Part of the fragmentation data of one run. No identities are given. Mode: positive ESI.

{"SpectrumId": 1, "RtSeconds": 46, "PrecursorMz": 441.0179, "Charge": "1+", "mzs": [306.9970, 208.9968, 190.9862, 288.9863, 172.9756, 244.9967, 270.9758, 100.9914, 165.0070, 144.9810, 146.9965, 227.0074, 162.9912, 217.0020, 235.0119, 128.9861, 154.9648, 263.0073, 110.9754, 119.0018, 126.9703, 85.0289, 260.9909], "intensities": [100, 92, 89, 76, 25, 12, 12, 11, 8, 8, 7, 5, 5, 4, 4, 4, 4, 4, 3, 3, 3, 2, 2]}

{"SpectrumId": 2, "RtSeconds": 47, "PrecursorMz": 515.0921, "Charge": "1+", "mzs": [261.0281, 232.9968, 515.0914, 219.0181, 201.0071, 353.0380, 321.0495, 335.0290, 317.0174, 279.0394, 243.0176, 237.0287, 273.0280, 190.9862, 251.0079, 208.9971, 214.9857, 170.9967, 381.0690, 263.0066, 158.9969, 399.0801, 291.0388, 189.0068, 182.9968, 293.0180, 98.9759, 172.9758], "intensities": [100, 79, 73, 42, 37, 33, 31, 29, 28, 27, 23, 21, 19, 18, 18, 16, 16, 16, 16, 15, 13, 13, 12, 11, 11, 10, 9, 8]}

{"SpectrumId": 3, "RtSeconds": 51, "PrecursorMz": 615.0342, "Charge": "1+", "mzs": [423.0079, 205.0018, 404.9972, 248.9916, 143.0016, 161.0120, 223.0122, 186.9912, 267.0021, 317.0172, 124.9909, 84.9602, 361.0074, 98.9758, 386.9873, 116.9860, 299.0067, 229.0385, 318.9972, 255.0175, 337.0068, 134.9963, 211.0268, 144.9810, 273.0279, 230.9809, 177.0070, 163.0277], "intensities": [100, 91, 91, 79, 66, 59, 53, 49, 48, 30, 25, 23, 19, 17, 14, 13, 10, 10, 9, 9, 9, 9, 9, 9, 8, 8, 8, 7]}

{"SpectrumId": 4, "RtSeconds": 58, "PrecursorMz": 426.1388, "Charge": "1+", "mzs": [426.1390, 87.0446, 206.0812, 292.1174, 188.0702, 293.1255, 340.1024, 174.0547, 278.1016, 192.0650, 310.1289, 276.1226, 158.0601, 281.0891, 224.0917, 207.0887, 260.0908, 156.0446, 305.9638, 249.1011, 223.0828, 267.1112, 291.1099, 190.0862, 309.1192, 205.0744, 198.0146], "intensities": [100, 18, 15, 10, 9, 7, 6, 6, 6, 3, 3, 2, 2, 2, 2, 2, 1, 1, 1, 1, 1, 1, 1, 1, 1, 1, 1]}

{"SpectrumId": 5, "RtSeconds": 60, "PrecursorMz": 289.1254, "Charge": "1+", "mzs": [289.1253, 90.9772, 237.9083, 220.9342, 127.0387, 265.9022, 84.9601, 255.9198, 219.8974, 172.9520, 181.9183, 150.8648, 182.9932, 187.9384, 237.1865, 220.9066, 163.9094, 98.0523, 220.9143], "intensities": [100, 15, 12, 6, 5, 3, 3, 2, 2, 2, 1, 1, 1, 1, 1, 1, 1, 1, 1]}

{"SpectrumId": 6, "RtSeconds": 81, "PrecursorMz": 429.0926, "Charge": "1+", "mzs": [237.0343, 161.0184, 236.9998, 147.0392, 191.0291, 175.0342, 118.9720, 132.9871, 120.9875, 229.1018, 267.0844], "intensities": [100, 46, 10, 9, 9, 7, 6, 5, 4, 4, 3]}

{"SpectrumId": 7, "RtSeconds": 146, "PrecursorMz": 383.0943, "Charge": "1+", "mzs": [383.0927, 185.0421, 221.0416, 197.7988, 171.1964], "intensities": [100, 18, 14, 2, 2]}

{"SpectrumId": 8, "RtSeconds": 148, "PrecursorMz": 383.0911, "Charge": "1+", "mzs": [383.0933, 185.0420, 221.0421, 221.0775, 290.8836], "intensities": [100, 20, 18, 5, 5]}

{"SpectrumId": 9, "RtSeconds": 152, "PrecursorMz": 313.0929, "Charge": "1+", "mzs": [235.0576, 313.0895, 281.0631, 295.0788, 207.0636, 248.9007, 266.9117, 192.9106, 263.0515, 84.9604, 220.9062, 249.0288, 205.0017, 147.0331, 150.9907, 143.0014, 161.0130, 129.0230, 185.8801, 122.8368, 101.0598], "intensities": [100, 89, 44, 15, 13, 12, 9, 9, 8, 7, 7, 5, 5, 4, 4, 4, 4, 4, 3, 3, 3]}

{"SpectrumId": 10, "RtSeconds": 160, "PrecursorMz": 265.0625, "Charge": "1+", "mzs": [224.0633, 247.0574, 223.0599, 215.0314, 174.0266, 192.0371, 229.0471, 173.0231, 191.0339, 162.0266, 98.9755, 219.0623, 206.0528, 175.1119, 211.1115, 187.1116, 164.0424, 210.0481, 158.9964, 201.1274, 136.0475, 161.0230], "intensities": [100, 61, 21, 16, 14, 10, 7, 5, 4, 4, 3, 3, 3, 3, 2, 2, 2, 2, 2, 2, 2, 2]}

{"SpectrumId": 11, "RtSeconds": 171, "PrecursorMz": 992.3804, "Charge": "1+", "mzs": [209.0807, 177.0545, 191.0701, 195.0648, 149.0595, 227.0919], "intensities": [100, 18, 14, 11, 5, 3]}

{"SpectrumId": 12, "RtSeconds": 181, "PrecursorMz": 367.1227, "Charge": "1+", "mzs": [199.1117, 229.1222, 230.1300, 128.0707, 200.1197, 129.0743, 211.1117, 201.1267, 184.0887, 215.1069, 171.1175, 156.0935], "intensities": [100, 98, 51, 14, 8, 7, 7, 6, 3, 3, 3, 3]}

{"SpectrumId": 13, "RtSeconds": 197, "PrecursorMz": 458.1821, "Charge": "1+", "mzs": [252.1228, 251.1150, 458.1806, 236.0915, 207.0650, 234.1124, 249.0779, 175.0387, 193.0494, 250.1066, 232.0663, 81.0704, 231.0626, 123.1169, 147.0438], "intensities": [100, 51, 33, 19, 15, 15, 9, 9, 8, 5, 4, 4, 4, 4, 2]}

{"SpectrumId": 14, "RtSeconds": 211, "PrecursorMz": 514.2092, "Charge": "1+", "mzs": [308.1489, 277.1307, 514.2074, 276.1227, 213.1271, 307.1411, 190.0863, 231.1377, 306.1327, 207.0646, 222.1124, 249.1483, 175.0393, 193.0494, 482.1868, 87.0446, 308.1132, 292.1166, 158.0602, 262.1067, 147.0442, 201.1273, 275.1141, 220.0961, 85.0289, 165.0530, 127.0387, 206.0812], "intensities": [100, 97, 63, 37, 26, 23, 19, 19, 18, 16, 14, 14, 13, 13, 12, 11, 7, 5, 5, 4, 4, 4, 3, 3, 3, 3, 3, 3]}

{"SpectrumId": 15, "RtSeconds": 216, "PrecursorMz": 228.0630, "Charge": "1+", "mzs": [163.9402, 228.0631, 128.9509, 186.9561, 181.9506, 196.0370, 105.9352, 146.9613, 135.9454, 163.9625, 119.9756, 214.0478, 90.9481, 123.9454, 118.9429, 116.9519, 88.9688, 153.9563, 136.9529, 141.9585, 118.9674, 113.9639, 117.9597, 204.9665, 145.9292, 114.9715, 107.9506, 159.9687], "intensities": [100, 62, 41, 31, 30, 30, 17, 14, 13, 13, 9, 8, 8, 7, 6, 6, 4, 4, 4, 4, 4, 3, 3, 3, 3, 3, 2, 2]}

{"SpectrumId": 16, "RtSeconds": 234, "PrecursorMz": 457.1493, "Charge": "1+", "mzs": [231.0627, 199.0366, 457.1442, 177.0547, 248.0653, 407.1119, 202.0601, 203.0678, 191.0702, 213.0518, 231.0254, 198.0290, 149.0597, 338.1027, 230.0547, 439.1359, 310.1072, 209.0813, 233.0418], "intensities": [100, 25, 10, 9, 8, 5, 4, 4, 4, 4, 3, 3, 3, 3, 3, 3, 2, 2, 2]}

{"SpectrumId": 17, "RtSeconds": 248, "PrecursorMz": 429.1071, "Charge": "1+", "mzs": [383.1466, 207.0650, 205.0495, 411.1451, 203.0679, 204.0755, 379.1192, 191.0702, 261.0728, 193.0496, 175.0388, 191.0338, 397.0890, 202.0600, 248.0655, 260.0653, 231.0625, 319.0600, 145.0622, 229.0464, 192.0393, 199.0362, 189.0548, 173.0232, 147.0440, 379.0696, 351.0852, 219.0648], "intensities": [100, 67, 55, 48, 39, 37, 36, 34, 34, 33, 30, 27, 27, 20, 20, 19, 18, 18, 17, 16, 15, 15, 14, 14, 14, 13, 12, 11]}

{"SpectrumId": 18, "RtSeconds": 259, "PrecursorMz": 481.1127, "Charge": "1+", "mzs": [231.0260, 137.0598, 437.1224, 449.0860, 217.1578, 297.1114, 244.0338, 393.1346, 259.0586, 209.1114], "intensities": [100, 46, 35, 24, 13, 12, 12, 8, 8, 6]}

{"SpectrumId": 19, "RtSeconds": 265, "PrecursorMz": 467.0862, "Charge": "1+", "mzs": [231.0263, 261.0733, 423.1413, 467.0857, 229.0473, 259.0573, 435.0978, 243.0626, 231.0593, 228.0387, 403.0726, 262.9220, 359.0852, 197.0218, 199.0373], "intensities": [100, 97, 39, 35, 18, 16, 13, 5, 5, 4, 3, 3, 3, 2, 2]}

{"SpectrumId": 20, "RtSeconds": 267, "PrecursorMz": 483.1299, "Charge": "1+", "mzs": [483.1298, 451.0998, 439.1356, 407.1115, 231.0269, 419.0740, 229.0475, 245.0418, 395.1475, 260.0662, 423.1073, 261.0737, 246.0495, 231.0629, 244.0337, 391.0789, 379.1148, 324.6873, 243.0273, 157.7989, 296.8842, 188.0443, 268.9524, 148.1839, 196.1246, 174.9008], "intensities": [100, 72, 36, 26, 18, 16, 12, 12, 8, 8, 8, 7, 7, 6, 5, 5, 5, 4, 4, 4, 4, 4, 4, 4, 3, 3]}

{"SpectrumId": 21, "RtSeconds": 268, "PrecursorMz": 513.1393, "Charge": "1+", "mzs": [513.1407, 275.0522, 261.0730, 481.1093, 231.0626, 495.1256, 231.0264, 409.0870, 191.0709, 275.0827, 217.0849, 453.1190, 272.0634, 244.0325, 389.1359, 164.0015, 454.6953], "intensities": [100, 71, 38, 11, 8, 8, 6, 5, 5, 4, 4, 4, 4, 3, 3, 3, 3]}

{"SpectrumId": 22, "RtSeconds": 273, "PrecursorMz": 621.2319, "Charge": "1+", "mzs": [621.2313, 410.1332, 191.0701, 207.0666, 395.1136, 189.0551, 159.0447, 175.0393, 193.0505, 177.0544, 365.1013, 205.0497, 190.0621, 303.0651, 83.8701, 494.5879, 91.8669], "intensities": [100, 38, 12, 7, 6, 4, 4, 3, 3, 3, 2, 2, 2, 2, 2, 2, 2]}

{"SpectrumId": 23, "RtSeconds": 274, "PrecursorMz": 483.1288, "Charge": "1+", "mzs": [483.1266, 451.0978, 439.1352, 229.0477, 395.1458, 407.1120, 260.0650, 277.0688, 245.0424, 231.0274, 261.0741, 419.0755, 377.1372, 246.0490, 217.0479, 433.0907, 106.0134, 230.0566, 470.7682, 233.0325, 207.0649, 154.9285, 168.0286], "intensities": [100, 23, 17, 13, 10, 10, 10, 9, 9, 7, 5, 5, 4, 3, 3, 3, 2, 2, 2, 2, 2, 2, 2]}

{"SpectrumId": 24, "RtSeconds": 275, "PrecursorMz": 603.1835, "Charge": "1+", "mzs": [189.0546, 191.0702, 406.1028, 559.1610, 207.0650, 159.0438, 347.0866, 205.0494, 377.0995, 250.9090, 262.9223, 571.1571, 192.0796, 250.7541, 79.0213], "intensities": [100, 90, 77, 31, 24, 24, 22, 21, 17, 16, 16, 15, 15, 14, 12]}

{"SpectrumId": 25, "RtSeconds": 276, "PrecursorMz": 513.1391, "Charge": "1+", "mzs": [513.1419, 481.1113, 276.0601, 449.0849, 261.0730, 244.0335, 275.0514, 229.0478, 260.0650, 437.1202, 469.1477, 427.0695, 231.0628, 409.0579, 423.0754, 263.0239, 451.1339, 265.0019, 205.0178, 391.0502, 245.0423, 365.0713, 231.0264, 421.0871, 441.0901, 437.0714, 485.1010, 253.0382], "intensities": [100, 93, 66, 56, 53, 44, 30, 28, 24, 21, 19, 18, 16, 16, 15, 13, 10, 10, 10, 9, 8, 8, 8, 8, 7, 7, 6, 6]}

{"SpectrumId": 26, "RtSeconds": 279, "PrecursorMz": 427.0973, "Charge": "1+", "mzs": [193.0496, 161.0234, 207.0649, 221.0443, 191.0704, 367.0814, 205.0493, 395.0695, 207.0289, 133.0286, 190.0620, 377.0641, 159.0443, 317.0442, 189.0186, 289.0493, 363.0865, 189.0553, 175.0388, 351.0874, 235.0566, 335.0551, 165.0548, 395.1137, 279.0651, 345.0394, 349.0701, 291.0655], "intensities": [100, 76, 41, 38, 38, 31, 31, 22, 22, 20, 19, 14, 13, 13, 12, 12, 12, 11, 11, 11, 10, 9, 9, 9, 8, 8, 7, 7]}

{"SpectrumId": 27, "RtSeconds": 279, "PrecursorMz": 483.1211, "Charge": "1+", "mzs": [483.1270, 131.0491, 451.0998, 163.0752, 439.1364, 161.0597, 231.0270, 407.1114, 395.1485, 245.0418, 377.1379, 103.0547, 277.0685, 261.0741, 185.0577, 421.1271, 201.0527, 229.0476, 389.1034, 433.0900, 147.0442, 465.1153, 260.0647, 179.0708, 246.0506, 419.0752, 133.0650, 216.0760], "intensities": [100, 48, 22, 20, 19, 16, 10, 8, 8, 7, 6, 6, 5, 5, 5, 5, 4, 4, 4, 4, 3, 3, 3, 3, 3, 3, 2, 2]}

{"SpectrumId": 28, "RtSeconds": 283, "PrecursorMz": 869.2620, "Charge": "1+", "mzs": [249.0731, 231.0626, 229.0469, 457.1465, 199.0365, 391.1146, 203.0679, 247.0578, 213.0520, 171.0420, 435.1041], "intensities": [100, 66, 64, 48, 20, 19, 8, 8, 4, 3, 3]}

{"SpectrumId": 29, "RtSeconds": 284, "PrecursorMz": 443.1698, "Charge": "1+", "mzs": [443.1681, 235.0939, 205.0495, 231.0626, 177.0547, 393.0598, 173.0235, 199.0371, 191.0343, 411.1090, 207.0652, 379.0804, 189.0550, 411.0670, 305.0448, 365.0652, 351.0868, 191.0711, 201.0529, 337.0709, 233.0799, 333.0397, 415.1270, 319.0601, 383.1136, 333.0743, 291.0643, 219.0653], "intensities": [100, 65, 34, 22, 5, 5, 4, 4, 4, 4, 4, 3, 3, 3, 3, 3, 3, 3, 3, 2, 2, 2, 2, 2, 2, 2, 2, 2]}

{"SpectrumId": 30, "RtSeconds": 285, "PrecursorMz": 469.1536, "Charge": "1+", "mzs": [245.0782, 229.0469, 437.1209, 451.1361, 405.0938, 231.0624, 217.0834, 197.0207, 373.0678, 198.0287, 409.1254, 199.0364, 377.0990, 213.0516, 423.1415, 419.1106, 391.1148, 395.1477, 230.0544, 202.0597, 247.0555, 345.0701, 353.0959, 381.1268, 282.0477, 134.9810], "intensities": [100, 99, 52, 40, 38, 26, 23, 22, 22, 21, 19, 16, 12, 10, 7, 7, 7, 7, 6, 5, 3, 3, 3, 3, 3, 3]}

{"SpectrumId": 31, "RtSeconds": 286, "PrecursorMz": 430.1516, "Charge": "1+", "mzs": [207.0650, 191.0698, 192.0735, 398.1311, 175.0388, 193.0494, 366.1050, 190.0601, 222.0840, 159.0440, 189.0545, 221.0803, 160.0473, 147.0439, 430.1571, 165.0545, 348.0941, 337.1065, 309.1118, 338.1101, 335.0903, 363.0866, 380.1215, 161.0596, 193.0855, 365.1019, 278.0884, 162.0628], "intensities": [100, 71, 58, 40, 33, 28, 23, 22, 17, 15, 15, 15, 11, 10, 8, 5, 5, 5, 4, 4, 4, 3, 3, 3, 3, 3, 2, 2]}

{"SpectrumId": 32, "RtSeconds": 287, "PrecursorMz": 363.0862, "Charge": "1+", "mzs": [303.0649, 363.0851, 90.9771, 275.0699, 158.9640, 331.0596, 226.9511, 247.0755, 335.0923, 174.1202, 205.2621, 155.1058, 241.0021, 91.9518, 81.0704, 138.8439], "intensities": [100, 62, 48, 31, 26, 14, 11, 8, 6, 5, 5, 4, 4, 4, 4, 4]}

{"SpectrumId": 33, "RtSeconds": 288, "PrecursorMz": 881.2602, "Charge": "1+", "mzs": [229.0470, 437.1206, 469.1456, 405.0934, 231.0626, 391.1146, 451.1361, 373.0684, 197.0207, 199.0368, 198.0294, 377.1005, 435.1060, 230.0519, 437.0629, 419.1109, 423.1385, 395.1415, 261.0740, 138.0974, 488.8818, 247.1030], "intensities": [100, 51, 29, 22, 16, 15, 15, 14, 11, 6, 6, 5, 4, 4, 4, 3, 3, 2, 2, 2, 2, 2]}

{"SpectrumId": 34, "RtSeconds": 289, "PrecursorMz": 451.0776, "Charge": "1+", "mzs": [244.0340, 245.0778, 245.0431, 305.1040, 407.1093, 245.0206, 410.1308, 229.0467, 184.8905], "intensities": [100, 48, 15, 13, 11, 9, 8, 6, 6]}

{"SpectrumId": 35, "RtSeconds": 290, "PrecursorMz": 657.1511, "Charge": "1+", "mzs": [451.0996, 613.1851, 245.0418, 207.0653, 569.1761, 229.0470, 246.0500, 231.0269, 228.0391, 555.3245, 406.1014, 407.1112, 208.0689, 455.3655], "intensities": [100, 11, 10, 9, 6, 6, 6, 5, 5, 5, 4, 4, 4, 4]}

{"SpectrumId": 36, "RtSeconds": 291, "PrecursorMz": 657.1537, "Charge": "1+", "mzs": [451.0993, 657.1532, 241.0464, 613.1946, 245.0420, 420.0815, 227.0316, 246.0507, 229.0479, 207.0656, 247.0567, 231.0261, 639.1479, 191.0704, 625.1310, 450.0916, 435.0985, 405.0981, 629.8716, 231.0632, 452.1067, 433.0844, 261.7628], "intensities": [100, 55, 42, 26, 23, 20, 19, 19, 14, 12, 12, 12, 11, 11, 10, 9, 9, 9, 8, 8, 8, 7, 7]}

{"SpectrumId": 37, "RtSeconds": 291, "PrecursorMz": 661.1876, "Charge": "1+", "mzs": [229.0470, 437.1211, 231.0625, 661.1840, 199.0372, 405.0942, 435.1070, 453.1109, 611.1521, 247.0585, 197.0206, 643.1705, 229.0686, 231.0260, 377.0986, 230.0540, 373.0676, 615.1744, 300.9399, 332.0554, 155.1165], "intensities": [100, 34, 26, 20, 9, 9, 9, 7, 7, 6, 6, 6, 6, 6, 5, 5, 4, 4, 4, 3, 3]}

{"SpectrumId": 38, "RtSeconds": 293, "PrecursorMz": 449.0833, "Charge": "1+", "mzs": [244.0339, 405.0938, 243.0261, 243.0610, 449.0855, 165.7925, 228.0405, 77.1042], "intensities": [100, 75, 45, 14, 12, 4, 3, 2]}

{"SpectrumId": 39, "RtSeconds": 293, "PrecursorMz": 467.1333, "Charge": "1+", "mzs": [198.0287, 435.1047, 467.1313, 229.0470, 423.1418, 391.1152, 379.1513, 439.1010, 379.0789, 407.0679, 172.0132, 231.0620, 403.0787, 173.0160, 234.0387, 261.0731, 439.1472, 197.0218, 232.0351, 259.0589, 245.0798, 233.0385, 202.0608, 231.0278, 262.0373, 262.9248, 230.0564, 174.0193], "intensities": [100, 66, 53, 29, 22, 21, 19, 12, 12, 12, 10, 8, 6, 6, 5, 5, 5, 5, 5, 4, 4, 4, 3, 3, 3, 3, 3, 3]}

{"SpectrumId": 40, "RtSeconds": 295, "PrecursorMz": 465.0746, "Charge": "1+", "mzs": [437.0838, 405.0578, 172.0130, 377.0627, 232.0339, 260.0290, 231.0264, 367.0789, 347.0532, 409.0892, 250.1780, 205.0497, 259.0577, 228.0397, 349.0684, 421.1252, 244.0346, 227.0323, 173.0213, 422.0610, 191.0336, 433.0888, 217.0474, 407.0739, 401.0631, 219.0255, 199.0017, 233.0429], "intensities": [100, 87, 66, 62, 41, 27, 20, 10, 10, 9, 8, 7, 7, 6, 6, 5, 4, 4, 4, 4, 3, 3, 3, 3, 3, 2, 2, 2]}

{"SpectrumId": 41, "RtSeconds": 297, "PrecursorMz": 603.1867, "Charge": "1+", "mzs": [191.0703, 603.1865, 159.0440, 207.0650, 189.0543, 231.0275, 365.1025, 397.1300, 175.0397, 305.0829, 193.0502, 337.1090, 363.0863, 192.0784, 277.0873, 331.0594, 303.0661, 119.0862, 177.0550, 289.0848, 131.0497, 262.9227, 203.0703, 333.0788, 467.1441, 351.1247, 287.0717, 147.0445], "intensities": [100, 40, 24, 15, 14, 8, 7, 6, 6, 6, 5, 5, 5, 5, 4, 4, 4, 4, 4, 3, 3, 3, 3, 3, 3, 2, 2, 2]}

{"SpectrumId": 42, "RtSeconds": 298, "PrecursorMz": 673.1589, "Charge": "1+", "mzs": [231.0266, 673.1588, 230.0546, 229.0464, 435.1071, 198.0295, 467.1310, 451.1030, 629.1877, 245.0791, 465.1178, 228.0408, 227.0318, 407.1112, 433.0906, 263.0900, 450.0931, 261.0729, 641.1450, 259.0580, 375.0799, 207.0664, 103.0316, 76.0492], "intensities": [100, 42, 25, 23, 15, 14, 14, 11, 10, 10, 9, 8, 8, 7, 7, 6, 5, 5, 5, 5, 4, 4, 4, 3]}

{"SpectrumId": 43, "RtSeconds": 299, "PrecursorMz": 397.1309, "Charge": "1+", "mzs": [191.0702, 365.1016, 207.0652, 159.0440, 189.0547, 337.1064, 305.0801, 277.0854, 193.0495, 175.0387, 379.3138, 397.1276, 333.0765, 249.0908, 147.0442, 347.0911, 319.0946, 289.0855, 191.0346, 173.0233, 259.0765, 287.0703, 309.1107, 221.0963, 315.0660, 265.0860, 351.0865, 297.1128], "intensities": [100, 28, 25, 25, 22, 21, 21, 20, 16, 15, 15, 15, 14, 10, 10, 9, 8, 7, 7, 7, 7, 6, 5, 4, 4, 4, 4, 4]}

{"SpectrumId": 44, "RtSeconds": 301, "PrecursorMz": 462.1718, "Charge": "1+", "mzs": [207.0651, 175.0389, 193.0495, 147.0439, 353.1018, 363.0863, 165.0546, 221.0807, 325.1066], "intensities": [100, 22, 20, 7, 3, 3, 3, 3, 2]}

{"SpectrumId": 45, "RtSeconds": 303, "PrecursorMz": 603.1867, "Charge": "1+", "mzs": [191.0702, 365.1024, 159.0441, 603.1882, 207.0651, 347.0916, 337.1058, 333.0760, 305.0794, 175.0392, 192.0778, 467.1322, 189.0543, 277.0860, 193.0494, 319.0974, 397.1275, 379.1180, 262.9224, 287.0709, 289.0851, 309.1124, 259.0764, 205.0502, 315.0650, 249.0908, 291.1034, 190.0866], "intensities": [100, 22, 21, 16, 16, 15, 13, 11, 11, 10, 9, 9, 8, 8, 7, 6, 6, 6, 6, 5, 5, 4, 4, 4, 4, 3, 3, 3]}

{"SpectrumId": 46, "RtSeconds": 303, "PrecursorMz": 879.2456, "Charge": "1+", "mzs": [467.1311, 229.0470, 435.1050, 260.0652, 261.0732, 228.0390, 230.0547, 423.1401, 217.0832, 231.0631, 247.0584, 391.1155, 227.0314], "intensities": [100, 62, 39, 23, 22, 11, 7, 6, 6, 5, 3, 3, 2]}

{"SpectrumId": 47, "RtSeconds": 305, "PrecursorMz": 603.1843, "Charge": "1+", "mzs": [191.0701, 192.0737, 365.1014, 207.0648, 193.0757, 159.0441, 337.1071, 305.0806, 383.1121, 277.0850, 175.0387, 347.0903, 289.0854, 193.0495, 397.1281, 333.0753, 603.1879, 206.0573, 160.0487, 179.0702, 189.0546, 309.1118, 398.1256, 287.0706, 205.0500, 379.1177, 147.0441, 319.0960], "intensities": [100, 39, 24, 19, 17, 16, 11, 10, 10, 9, 9, 9, 8, 8, 8, 8, 8, 6, 5, 5, 4, 4, 4, 4, 4, 3, 3, 3]}

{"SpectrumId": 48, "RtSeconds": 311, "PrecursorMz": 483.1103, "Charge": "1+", "mzs": [483.1122, 455.1306, 395.1090, 451.0889, 188.0446, 216.0384, 248.0628, 439.1278, 247.0582, 276.0591, 419.1117, 91.9515, 423.0859, 275.0536, 193.8710, 381.9466, 245.0787, 230.7923, 307.1591, 127.0470, 90.9773, 113.0281], "intensities": [100, 31, 16, 11, 11, 11, 9, 7, 7, 5, 5, 4, 4, 4, 4, 3, 3, 3, 3, 3, 3, 3]}

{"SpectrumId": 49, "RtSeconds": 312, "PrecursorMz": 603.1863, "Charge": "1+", "mzs": [191.0701, 365.1016, 207.0649, 337.1052, 305.0802, 175.0387, 159.0437, 193.0494, 397.1281, 277.0857, 192.0780, 333.0753, 289.0850, 347.0922, 383.1118, 262.9225, 177.0547, 249.0906, 147.0442, 189.0544, 221.0444, 309.1112, 205.0502, 165.0547, 219.0651, 287.0691, 365.0559, 603.1855], "intensities": [100, 60, 32, 18, 17, 16, 15, 14, 13, 13, 11, 10, 9, 8, 6, 6, 6, 5, 5, 5, 4, 4, 4, 4, 4, 3, 3, 3]}

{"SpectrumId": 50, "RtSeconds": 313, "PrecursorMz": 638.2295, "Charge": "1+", "mzs": [365.1016, 207.0651, 397.1278, 191.0700, 337.1065, 177.0545, 175.0387, 193.0494, 305.0802, 179.0703, 347.0910, 333.0749, 277.0861, 149.0596, 379.1181, 219.0648, 289.0857, 209.0809, 147.0441, 383.1129, 319.0962, 309.1111, 249.0904, 165.0541, 323.0895, 369.1334, 395.1122, 539.1296], "intensities": [100, 51, 31, 28, 24, 20, 19, 19, 18, 16, 12, 12, 11, 11, 9, 9, 9, 8, 6, 6, 5, 5, 4, 3, 3, 3, 3, 2]}

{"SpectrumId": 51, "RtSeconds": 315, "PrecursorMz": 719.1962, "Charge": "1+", "mzs": [719.1937, 245.0416, 229.0476, 260.0658, 481.1101, 482.1158, 435.1040, 244.0336, 451.1000, 276.0611, 231.0275, 259.0566, 687.1680, 433.0883, 467.1269, 275.0509, 251.0737, 193.7730], "intensities": [100, 62, 14, 14, 13, 13, 13, 12, 10, 10, 8, 7, 7, 7, 6, 5, 4, 3]}

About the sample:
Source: Stachytarpheta cayennensis
Mass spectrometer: Q Exactive
Material: plant
Method: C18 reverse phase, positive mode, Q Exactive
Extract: methanol-water (4:1)
Latitude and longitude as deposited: 21.63 N, 158.04 W
Data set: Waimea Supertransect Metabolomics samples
